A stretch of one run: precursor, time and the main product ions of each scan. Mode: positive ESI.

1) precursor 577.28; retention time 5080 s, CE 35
199.26 | 3.3
228.87 | 2.5
243.18 | 12.7
261.17 | 9.5
308.98 | 3.2
317.15 | 22.7
335.23 | 79.9
337.53 | 2.7
344.85 | 4.5
375.06 | 3.0
397.46 | 7.5
415.34 | 10.5
423.31 | 6.6
451.23 | 5.7
457.35 | 3.5
472.55 | 2.5
494.84 | 3.2
510.38 | 2.7
521.39 | 2.7
523.06 | 3.1
541.25 | 3.1
559.26 | 100.0

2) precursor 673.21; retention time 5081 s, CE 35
319.18 | 24.2
345.19 | 24.4
360.27 | 15.3
485.43 | 13.5
543.15 | 14.5
562.39 | 15.3
565.17 | 17.1
571.48 | 14.4
581.44 | 14.9
592.30 | 19.3
599.60 | 21.3
604.76 | 14.5
612.30 | 18.9
615.28 | 15.4
627.09 | 15.3
628.80 | 18.6
637.14 | 26.3
641.27 | 23.8
642.25 | 13.5
654.36 | 22.4
655.18 | 100.0
656.57 | 30.0

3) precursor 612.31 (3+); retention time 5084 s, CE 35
221.19 | 44.2
305.21 | 46.0
311.10 | 21.3
380.51 | 21.8
409.23 | 17.7
410.48 | 36.8
424.24 | 31.1
435.68 | 51.0
451.25 | 21.4
505.76 | 43.9
508.13 | 23.8
531.33 | 17.4
552.36 | 23.1
558.24 | 21.9
571.16 | 18.8
576.03 | 65.1
578.39 | 40.7
580.09 | 29.7
593.55 | 74.8
594.45 | 100.0
595.31 | 92.4
996.59 | 26.7

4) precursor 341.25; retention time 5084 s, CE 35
247.14 | 3.3
307.15 | 7.3
325.18 | 100.0

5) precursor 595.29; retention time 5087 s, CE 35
243.27 | 3.9
317.16 | 6.3
335.21 | 100.0
521.34 | 3.1
559.28 | 7.9
577.05 | 22.8

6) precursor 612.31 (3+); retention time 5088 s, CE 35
225.12 | 22.2
249.94 | 42.5
305.35 | 59.9
308.91 | 34.5
333.54 | 39.7
350.13 | 21.9
375.21 | 47.3
408.09 | 25.5
412.55 | 22.3
440.64 | 100.0
507.14 | 35.6
557.57 | 71.2
565.70 | 27.3
571.20 | 24.8
576.40 | 63.0
577.20 | 54.5
578.04 | 40.9
592.05 | 27.3
593.66 | 77.1
594.47 | 39.2
595.52 | 52.2
771.32 | 45.6

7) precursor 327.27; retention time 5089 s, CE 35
154.94 | 4.3
184.07 | 2.1
214.18 | 8.2
228.02 | 2.8
250.28 | 7.3
282.25 | 9.5
283.15 | 2.2
292.41 | 4.9
300.41 | 2.4
310.19 | 100.0
311.10 | 2.0

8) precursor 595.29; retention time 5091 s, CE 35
261.21 | 2.3
265.29 | 2.4
279.04 | 2.0
317.28 | 7.9
335.25 | 100.0
559.14 | 10.2
576.60 | 8.8
577.25 | 27.8

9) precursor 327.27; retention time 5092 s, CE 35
142.03 | 2.1
142.94 | 3.7
200.06 | 2.4
228.14 | 3.0
250.12 | 6.6
282.30 | 8.8
297.06 | 2.8
310.20 | 100.0
311.20 | 2.3

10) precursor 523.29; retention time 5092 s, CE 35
206.48 | 2.1
337.42 | 22.7
338.38 | 100.0
351.25 | 2.5
365.63 | 2.8
419.09 | 9.4
421.24 | 2.3
425.45 | 2.4
435.01 | 3.8
491.61 | 3.0
504.50 | 4.6
505.27 | 17.5

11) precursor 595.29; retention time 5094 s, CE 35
243.25 | 4.7
261.25 | 4.9
269.22 | 2.5
317.21 | 5.4
335.24 | 100.0
423.44 | 2.2
535.36 | 2.2
559.23 | 16.5
577.21 | 26.1

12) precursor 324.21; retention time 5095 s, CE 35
212.01 | 3.4
268.12 | 100.0

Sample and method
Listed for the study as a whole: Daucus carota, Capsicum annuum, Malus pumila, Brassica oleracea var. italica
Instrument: LTQ-FT (Thermo Fisher Scientific)
Sample: tissue: fruit; isolate: KDRI2022_SE62_KP009; organism: Capsicum annuum
Study: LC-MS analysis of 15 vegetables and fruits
